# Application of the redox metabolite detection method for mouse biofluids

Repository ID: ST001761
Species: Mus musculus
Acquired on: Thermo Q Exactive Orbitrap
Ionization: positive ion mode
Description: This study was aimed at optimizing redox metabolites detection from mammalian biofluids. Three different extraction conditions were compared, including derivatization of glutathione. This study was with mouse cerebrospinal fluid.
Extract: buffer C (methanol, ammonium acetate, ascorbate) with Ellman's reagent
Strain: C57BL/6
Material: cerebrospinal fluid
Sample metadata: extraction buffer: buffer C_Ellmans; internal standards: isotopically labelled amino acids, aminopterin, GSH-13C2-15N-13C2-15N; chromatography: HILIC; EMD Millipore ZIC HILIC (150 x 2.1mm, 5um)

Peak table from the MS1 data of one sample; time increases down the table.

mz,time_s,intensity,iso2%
493.349,427,4.3e4,-
123.097,427,3.9e4,-
196.058,427,3.4e4,-
158.117,427,2.9e4,-
229.199,427,2.8e4,-
213.048,427,2.6e4,-
355.116,427,2.2e4,-
272.258,427,1.8e4,-
278.012,429,2.9e4,-
100.039,429,2.5e4,-
616.477,429,2.5e4,-
124.041,429,2.3e4,-
211.019,430,2.2e4,-
336.016,430,1.9e4,-
156.065,432,5.4e4,-
284.098,432,4.8e4,-
170.117,432,3.1e4,-
319.284,432,3.1e4,-
160.108,432,2.7e4,-
251.034,432,2.4e4,-
173.118,432,2.2e4,-
174.076,433,3.4e4,-
189.073,433,2.9e4,-
306.080,433,2.6e4,-
183.138,433,2.6e4,-
654.565,433,2.1e4,-
146.081,433,2.1e4,-
227.200,433,1.9e4,-
99.055,435,3.0e4,-
337.031,435,2.6e4,-
141.066,435,2.1e4,-
194.102,436,1.1e5,-
200.164,436,4.5e4,-
597.970,436,4.2e4,-
172.097,436,4.0e4,-
193.002,436,3.0e4,-
186.185,436,2.8e4,-
185.117,436,2.7e4,-
334.337,436,2.5e4,-
243.965,438,6.2e4,-
270.217,438,4.1e4,-
124.041,438,2.9e4,-
131.086,438,2.7e4,-
268.190,438,2.5e4,-
376.305,438,2.3e4,-
106.086,438,2.1e4,-
557.246,439,2.8e4,-
139.075,439,2.7e4,-
107.070,439,2.7e4,-
129.066,439,2.6e4,-
144.175,439,2.6e4,-
305.171,439,2.2e4,-
156.991,439,2.1e4,-
306.300,441,3.7e4,-
187.071,441,3.5e4,-
74.094,441,3.5e4,-
291.252,441,3.4e4,-
193.008,441,3.3e4,-
115.075,441,3.1e4,-
138.091,441,2.7e4,-
527.434,441,2.6e4,-
242.284,441,2.3e4,-
329.159,441,2.1e4,-
425.363,441,2.1e4,-
415.042,442,1.1e5,-
90.091,442,8.0e4,-
521.381,442,4.8e4,-
533.387,442,3.8e4,-
252.159,442,3.6e4,-
284.331,442,3.2e4,-
448.349,442,3.2e4,-
238.180,442,2.8e4,-
235.056,442,2.6e4,-
405.299,442,2.1e4,-
230.175,442,2.1e4,-
476.394,444,1.1e5,-
118.123,444,1.1e5,-
150.998,444,7.9e4,-
612.181,444,3.2e4,-
234.982,444,2.9e4,-
160.181,444,2.9e4,-
279.180,444,2.2e4,-
137.132,444,1.8e4,-
422.195,445,5.7e4,-
257.026,445,4.6e4,-
520.436,445,4.1e4,-
122.080,445,4.0e4,-
277.179,445,3.6e4,-
103.955,445,3.3e4,-
206.067,445,3.1e4,-
436.303,445,2.4e4,-
217.082,447,6.3e4,-
173.165,447,6.3e4,-
144.987,447,6.1e4,-
121.087,447,4.4e4,-
140.118,447,3.9e4,-
278.247,447,3.6e4,-
275.258,447,3.4e4,-
153.127,447,2.7e4,-
220.133,447,2.5e4,-
